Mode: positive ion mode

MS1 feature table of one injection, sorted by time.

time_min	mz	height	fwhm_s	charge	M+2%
8.01	521.117	1.2e2	9	-	-
8.01	408.994	8.3e1	9	-	-
8.01	523.118	6.1e1	7	1	-
8.02	317.050	3.8e1	9	-	-
8.02	410.986	3.6e1	3	-	-
8.03	133.933	4.1e1	39	-	-
8.04	186.980	8.7e1	17	-	-
8.05	140.991	1.0e2	4	-	-
8.10	141.959	6.2e1	23	-	-
8.17	133.977	5.9e1	104	-	-
8.17	228.196	5.5e1	12	-	-
8.18	141.982	4.2e1	10	-	-
8.19	661.254	4.8e1	9	1	-
8.19	443.270	4.6e1	4	-	-
8.22	481.233	6.1e1	8	-	-
8.23	149.025	4.4e1	45	-	-
8.26	944.376	4.8e1	4	-	-
8.27	154.966	7.5e1	6	-	-
8.28	465.684	6.9e1	14	2	-
8.28	142.992	4.7e1	22	-	-
8.28	623.290	3.9e1	10	-	-
8.30	181.123	1.2e2	9	1	-
8.30	199.133	4.7e1	6	-	-
8.30	944.359	4.4e1	10	-	-
8.31	338.021	4.4e1	8	-	-
8.33	158.962	6.3e1	4	-	-
8.33	340.000	5.3e1	8	-	-
8.33	178.993	5.1e1	38	-	-
8.34	140.995	9.1e1	13	-	-
8.34	336.026	7.1e1	10	-	-
8.34	637.266	6.0e1	10	-	-
8.34	177.058	4.7e1	4	-	-
8.34	341.996	6.2e1	8	-	-
8.35	147.936	1.0e2	81	-	-
8.38	182.965	5.8e1	9	-	-
8.39	158.965	7.4e1	27	-	-
8.40	637.277	4.4e1	7	-	-
8.40	186.982	8.1e1	32	-	-
8.41	182.962	5.9e1	11	1	-
8.41	114.959	4.6e1	16	-	-
